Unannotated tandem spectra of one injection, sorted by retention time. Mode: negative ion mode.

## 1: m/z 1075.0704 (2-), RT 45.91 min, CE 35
1054.016 / 1.00
1054.777 / 0.03

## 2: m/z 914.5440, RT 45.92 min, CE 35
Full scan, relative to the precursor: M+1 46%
437.365 / 0.08
550.593 / 0.02
686.412 / 0.02
687.587 / 0.11
800.553 / 0.15
880.512 / 0.53
896.856 / 0.16
897.554 / 1.00
898.538 / 0.02

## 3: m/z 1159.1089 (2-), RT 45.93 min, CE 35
879.623 / 0.31
1077.301 / 0.48
1126.412 / 0.36
1129.369 / 0.29
1135.368 / 0.82
1138.319 / 0.28
1141.391 / 1.00
1142.178 / 0.16
1144.304 / 0.35
1420.583 / 0.15

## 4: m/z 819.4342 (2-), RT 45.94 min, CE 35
604.425 / 0.17
613.136 / 1.00
643.441 / 0.14
734.714 / 0.11
771.528 / 0.62
772.529 / 0.15
789.676 / 0.22
801.870 / 0.13
849.522 / 0.53
995.569 / 0.13

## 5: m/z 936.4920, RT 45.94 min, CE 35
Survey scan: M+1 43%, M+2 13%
693.612 / 0.11
773.639 / 0.10
790.486 / 0.27
807.561 / 0.06
876.549 / 0.04
894.633 / 0.09
900.481 / 0.04
901.512 / 0.05
918.523 / 1.00
919.584 / 0.09

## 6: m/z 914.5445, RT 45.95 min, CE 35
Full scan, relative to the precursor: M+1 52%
437.390 / 0.07
550.462 / 0.04
686.511 / 0.02
687.582 / 0.08
800.631 / 0.14
880.496 / 0.46
897.465 / 1.00

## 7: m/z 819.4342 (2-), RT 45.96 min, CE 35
613.131 / 1.00
716.224 / 0.17
734.729 / 0.17
771.517 / 0.66
772.490 / 0.22
798.736 / 0.17
801.980 / 0.17
802.695 / 0.15
849.494 / 0.54
850.489 / 0.22

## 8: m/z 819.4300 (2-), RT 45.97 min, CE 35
604.433 / 0.19
613.098 / 1.00
643.480 / 0.15
771.490 / 0.77
772.590 / 0.18
789.597 / 0.18
798.711 / 0.19
801.961 / 0.20
849.485 / 0.62
850.542 / 0.17

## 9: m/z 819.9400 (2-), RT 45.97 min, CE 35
612.933 / 0.80
613.649 / 0.52
716.267 / 0.26
734.695 / 0.25
771.517 / 1.00
772.525 / 0.37
798.720 / 0.26
802.261 / 0.32
849.505 / 0.72
850.511 / 0.25

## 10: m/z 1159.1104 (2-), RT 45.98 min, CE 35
879.602 / 0.33
1077.341 / 0.51
1126.123 / 0.18
1126.840 / 0.18
1128.978 / 0.27
1129.687 / 0.17
1135.366 / 0.90
1138.345 / 0.28
1141.413 / 1.00
1144.329 / 0.50

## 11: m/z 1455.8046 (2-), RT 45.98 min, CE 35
1056.685 / 1.00
1073.440 / 0.17
1163.199 / 0.37
1185.251 / 0.52
1205.582 / 0.60
1332.839 / 0.29
1372.801 / 0.43
1410.670 / 0.96
1977.322 / 0.20
1981.056 / 0.32

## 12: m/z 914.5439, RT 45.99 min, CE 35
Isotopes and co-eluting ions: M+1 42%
437.416 / 0.08
550.518 / 0.03
686.511 / 0.03
687.643 / 0.10
800.541 / 0.14
880.533 / 0.55
896.889 / 0.16
897.622 / 1.00

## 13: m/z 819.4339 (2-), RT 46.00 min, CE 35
604.399 / 0.16
613.100 / 1.00
622.196 / 0.13
716.183 / 0.15
734.439 / 0.17
771.523 / 0.84
772.582 / 0.18
789.465 / 0.23
801.941 / 0.20
849.537 / 0.62

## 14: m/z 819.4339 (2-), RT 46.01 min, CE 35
613.166 / 1.00
716.155 / 0.14
734.629 / 0.18
771.491 / 0.62
772.561 / 0.26
789.415 / 0.16
798.790 / 0.17
802.244 / 0.16
849.472 / 0.51
850.478 / 0.18

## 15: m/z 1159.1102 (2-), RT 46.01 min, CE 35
879.543 / 0.39
1037.365 / 0.19
1077.389 / 0.59
1126.444 / 0.42
1129.323 / 0.28
1135.379 / 1.00
1138.319 / 0.32
1141.102 / 0.47
1141.761 / 0.70
1144.334 / 0.58

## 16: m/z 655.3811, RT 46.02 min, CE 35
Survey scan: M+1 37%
194.993 / 0.06
261.187 / 0.08
314.355 / 0.14
358.322 / 0.63
367.444 / 0.07
457.333 / 0.17
464.519 / 0.26
507.459 / 0.06
556.421 / 0.06
611.475 / 1.00

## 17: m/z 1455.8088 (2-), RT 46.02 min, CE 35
577.192 / 0.18
957.629 / 0.10
993.524 / 0.10
1002.576 / 0.11
1053.197 / 0.12
1410.556 / 0.38
1411.824 / 1.00
1433.823 / 0.65
1437.478 / 0.31
1982.474 / 0.86

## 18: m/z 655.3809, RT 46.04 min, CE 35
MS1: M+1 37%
261.228 / 0.09
314.302 / 0.11
358.238 / 0.72
367.378 / 0.08
457.309 / 0.19
464.465 / 0.19
489.431 / 0.04
507.374 / 0.06
556.507 / 0.06
611.472 / 1.00

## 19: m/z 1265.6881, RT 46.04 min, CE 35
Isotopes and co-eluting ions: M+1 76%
596.438 / 0.11
638.522 / 0.40
932.654 / 0.05
1047.651 / 0.08
1091.548 / 0.06
1109.564 / 1.00
1205.825 / 0.07
1223.645 / 0.64
1247.673 / 0.20
1248.609 / 0.14

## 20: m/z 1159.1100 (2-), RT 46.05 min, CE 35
879.674 / 0.34
1077.099 / 0.32
1086.134 / 0.34
1094.775 / 0.24
1126.016 / 0.24
1135.258 / 0.69
1138.291 / 0.24
1141.412 / 1.00
1144.083 / 0.58
1843.978 / 0.17

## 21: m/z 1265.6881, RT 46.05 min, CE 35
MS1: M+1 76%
638.474 / 0.44
639.496 / 0.07
1109.688 / 1.00
1110.731 / 0.40
1205.711 / 0.08
1223.647 / 0.56
1224.751 / 0.33
1247.601 / 0.15
1248.636 / 0.22
1249.728 / 0.07

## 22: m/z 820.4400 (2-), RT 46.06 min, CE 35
604.657 / 0.19
613.144 / 1.00
771.513 / 0.73
772.515 / 0.31
789.556 / 0.18
801.943 / 0.23
802.787 / 0.19
811.055 / 0.20
849.547 / 0.55
850.493 / 0.28

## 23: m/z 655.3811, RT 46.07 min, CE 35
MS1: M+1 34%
214.171 / 0.05
261.209 / 0.10
314.289 / 0.05
358.228 / 0.61
367.430 / 0.07
457.280 / 0.16
464.517 / 0.25
556.385 / 0.08
611.537 / 1.00
612.487 / 0.04

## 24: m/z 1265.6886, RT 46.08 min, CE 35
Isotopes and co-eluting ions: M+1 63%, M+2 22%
596.528 / 0.10
638.496 / 0.46
989.619 / 0.05
1047.636 / 0.08
1091.675 / 0.06
1109.559 / 1.00
1205.689 / 0.11
1223.663 / 0.65
1247.534 / 0.19
1248.706 / 0.21

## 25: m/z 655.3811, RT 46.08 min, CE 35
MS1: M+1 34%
214.178 / 0.08
261.180 / 0.11
314.244 / 0.12
358.230 / 0.93
359.287 / 0.21
367.333 / 0.10
457.320 / 0.17
464.433 / 0.28
611.482 / 1.00
612.495 / 0.41

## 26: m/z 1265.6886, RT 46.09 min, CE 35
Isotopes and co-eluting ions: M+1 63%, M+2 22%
596.434 / 0.13
638.472 / 0.48
1109.605 / 1.00
1110.620 / 0.53
1205.491 / 0.11
1223.681 / 0.53
1224.730 / 0.30
1247.623 / 0.13
1248.633 / 0.21
1249.593 / 0.11

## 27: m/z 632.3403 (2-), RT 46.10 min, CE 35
349.265 / 0.22
494.529 / 0.05
596.384 / 0.08
602.336 / 0.09
602.987 / 0.03
611.590 / 1.00
624.105 / 0.14
1047.648 / 0.04
1091.542 / 0.09
1092.571 / 0.03

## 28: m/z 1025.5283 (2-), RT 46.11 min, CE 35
659.509 / 0.22
790.484 / 0.28
918.556 / 1.00
919.638 / 0.33
1003.384 / 0.25
1004.868 / 0.40
1007.912 / 0.28
1114.577 / 0.98
1115.593 / 0.39
1373.715 / 0.31

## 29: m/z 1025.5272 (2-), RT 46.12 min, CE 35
790.543 / 0.26
918.516 / 0.87
919.565 / 0.17
1003.073 / 0.18
1004.591 / 0.30
1008.162 / 0.32
1114.557 / 1.00
1115.547 / 0.18
1260.583 / 0.22
1373.701 / 0.38

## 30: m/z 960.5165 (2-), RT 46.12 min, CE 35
929.752 / 0.02
938.629 / 1.00

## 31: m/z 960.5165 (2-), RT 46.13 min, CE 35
929.855 / 0.02
938.822 / 1.00
939.650 / 0.02

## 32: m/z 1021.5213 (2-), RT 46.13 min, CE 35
868.472 / 0.06
869.124 / 0.05
934.264 / 0.09
982.905 / 0.06
991.835 / 0.34
997.863 / 0.55
1003.723 / 0.20
1006.477 / 1.00
1007.091 / 0.57
1986.922 / 0.17

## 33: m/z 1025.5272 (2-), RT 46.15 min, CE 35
659.443 / 0.20
790.551 / 0.29
918.511 / 0.97
919.579 / 0.37
1004.839 / 0.41
1008.350 / 0.26
1114.583 / 1.00
1115.549 / 0.47
1373.664 / 0.28
1374.656 / 0.21

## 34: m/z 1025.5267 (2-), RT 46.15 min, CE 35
773.504 / 0.16
790.552 / 0.32
918.520 / 1.00
919.588 / 0.23
936.545 / 0.19
1004.722 / 0.35
1007.933 / 0.22
1114.550 / 0.95
1115.655 / 0.17
1373.676 / 0.31

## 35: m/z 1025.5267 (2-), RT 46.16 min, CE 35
659.431 / 0.23
790.501 / 0.25
918.585 / 1.00
919.528 / 0.60
936.565 / 0.21
1004.899 / 0.36
1008.733 / 0.34
1114.579 / 0.98
1115.597 / 0.67
1373.699 / 0.26

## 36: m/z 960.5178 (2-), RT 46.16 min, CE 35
938.826 / 1.00

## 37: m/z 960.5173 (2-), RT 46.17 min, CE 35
938.605 / 1.00

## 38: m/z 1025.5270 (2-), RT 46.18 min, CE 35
659.392 / 0.18
790.477 / 0.20
918.555 / 0.92
919.662 / 0.17
936.563 / 0.15
1004.801 / 0.27
1008.147 / 0.33
1114.571 / 1.00
1115.655 / 0.20
1373.689 / 0.30

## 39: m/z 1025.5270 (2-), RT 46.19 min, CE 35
790.469 / 0.24
918.523 / 1.00
919.575 / 0.42
1005.341 / 0.28
1008.324 / 0.34
1114.552 / 1.00
1115.577 / 0.51
1373.711 / 0.23
1993.833 / 0.52
1994.922 / 0.72

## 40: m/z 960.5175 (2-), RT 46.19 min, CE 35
938.800 / 1.00

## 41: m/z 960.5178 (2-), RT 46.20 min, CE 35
938.594 / 1.00

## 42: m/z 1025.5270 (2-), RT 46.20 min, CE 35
791.491 / 0.23
918.519 / 0.73
919.595 / 1.00
920.535 / 0.41
1005.401 / 0.59
1008.828 / 0.40
1114.564 / 0.56
1115.581 / 0.95
1116.632 / 0.47
1374.777 / 0.29

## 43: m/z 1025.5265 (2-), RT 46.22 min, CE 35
659.400 / 0.20
790.550 / 0.23
918.584 / 1.00
919.520 / 0.52
1004.922 / 0.36
1008.739 / 0.34
1114.583 / 0.95
1115.559 / 0.65
1373.645 / 0.21
1374.646 / 0.25

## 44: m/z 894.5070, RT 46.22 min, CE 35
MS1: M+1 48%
294.241 / 0.26
390.347 / 0.22
408.321 / 0.81
537.424 / 0.05
555.459 / 1.00
651.255 / 0.09
669.408 / 0.05
696.400 / 0.05
779.444 / 0.32
850.584 / 0.08

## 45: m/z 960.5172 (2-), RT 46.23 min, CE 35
930.039 / 0.03
938.634 / 0.64
939.246 / 1.00

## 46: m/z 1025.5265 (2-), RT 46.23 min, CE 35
918.536 / 0.70
919.590 / 0.94
920.597 / 0.32
1005.359 / 0.52
1008.479 / 0.29
1009.194 / 0.32
1114.601 / 0.75
1115.609 / 1.00
1116.618 / 0.40
1374.715 / 0.35

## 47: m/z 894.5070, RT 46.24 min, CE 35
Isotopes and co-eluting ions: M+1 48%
294.226 / 0.30
390.310 / 0.27
408.346 / 1.00
409.346 / 0.18
555.422 / 0.96
556.441 / 0.31
651.334 / 0.14
652.392 / 0.06
779.475 / 0.42
780.547 / 0.13

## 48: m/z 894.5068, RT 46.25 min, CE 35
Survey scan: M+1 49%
294.283 / 0.29
357.242 / 0.05
390.281 / 0.26
408.394 / 0.79
537.515 / 0.06
555.398 / 1.00
651.254 / 0.08
669.458 / 0.05
779.487 / 0.36
850.489 / 0.08

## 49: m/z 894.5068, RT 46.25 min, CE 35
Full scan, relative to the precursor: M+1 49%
294.184 / 0.34
390.319 / 0.31
391.335 / 0.06
408.335 / 0.96
409.450 / 0.19
555.417 / 1.00
556.372 / 0.32
651.318 / 0.13
779.440 / 0.36
780.463 / 0.13

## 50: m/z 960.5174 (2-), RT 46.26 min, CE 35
938.909 / 1.00
939.629 / 0.22

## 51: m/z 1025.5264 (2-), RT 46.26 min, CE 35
659.391 / 0.22
918.573 / 0.70
919.583 / 0.91
920.541 / 0.37
1005.360 / 0.54
1009.080 / 0.30
1114.611 / 0.74
1115.572 / 1.00
1116.608 / 0.37
1374.716 / 0.33

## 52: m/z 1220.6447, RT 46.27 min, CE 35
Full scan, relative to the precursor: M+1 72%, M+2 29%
432.395 / 0.06
958.616 / 0.06
976.586 / 0.23
1049.602 / 0.07
1074.690 / 0.07
1091.676 / 1.00
1176.787 / 0.04
1178.653 / 0.35
1202.596 / 0.31
1203.674 / 0.34

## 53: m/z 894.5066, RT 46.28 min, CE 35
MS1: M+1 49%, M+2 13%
294.213 / 0.31
390.306 / 0.30
408.319 / 0.86
537.462 / 0.07
555.430 / 1.00
651.411 / 0.10
669.540 / 0.04
696.441 / 0.05
779.400 / 0.34
850.697 / 0.07

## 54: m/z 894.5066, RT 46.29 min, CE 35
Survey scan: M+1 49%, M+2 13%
294.236 / 0.34
390.365 / 0.29
408.322 / 0.96
409.339 / 0.20
555.449 / 1.00
556.435 / 0.29
651.376 / 0.13
779.424 / 0.36
780.564 / 0.15
850.598 / 0.06

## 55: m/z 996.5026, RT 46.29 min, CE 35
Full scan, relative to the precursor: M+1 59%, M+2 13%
349.238 / 0.18
369.235 / 0.29
625.340 / 0.13
626.464 / 0.15
720.531 / 0.16
738.513 / 0.11
821.478 / 0.32
865.445 / 1.00
934.618 / 0.09
978.516 / 0.29

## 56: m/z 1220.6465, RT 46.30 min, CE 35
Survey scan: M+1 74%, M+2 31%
432.353 / 0.06
958.609 / 0.09
976.570 / 0.18
1073.700 / 0.04
1074.561 / 0.10
1091.660 / 1.00
1158.700 / 0.05
1178.627 / 0.40
1202.586 / 0.33
1203.602 / 0.30

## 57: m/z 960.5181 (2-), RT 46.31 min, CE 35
929.822 / 0.02
939.061 / 1.00

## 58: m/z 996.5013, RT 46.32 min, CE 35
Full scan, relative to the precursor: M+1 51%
349.314 / 0.18
369.342 / 0.33
625.412 / 0.12
626.528 / 0.12
720.392 / 0.14
738.515 / 0.09
821.481 / 0.35
865.465 / 1.00
934.542 / 0.08
978.498 / 0.34

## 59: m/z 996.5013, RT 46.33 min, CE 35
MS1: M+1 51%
349.290 / 0.21
369.239 / 0.44
625.427 / 0.22
626.400 / 0.19
821.499 / 0.37
822.529 / 0.18
865.470 / 1.00
866.552 / 0.47
978.521 / 0.34
979.509 / 0.18

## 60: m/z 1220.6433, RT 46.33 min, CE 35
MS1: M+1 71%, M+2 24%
732.352 / 0.04
893.740 / 0.04
958.613 / 0.06
976.616 / 0.21
1049.612 / 0.08
1074.675 / 0.10
1091.676 / 1.00
1178.708 / 0.47
1202.562 / 0.40
1203.587 / 0.35

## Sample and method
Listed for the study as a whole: food metagenome, blank sample
Mass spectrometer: LTQ-FT (Thermo Fisher Scientific)
This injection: food: Cheese (Parmesan); organism: food metagenome
Title: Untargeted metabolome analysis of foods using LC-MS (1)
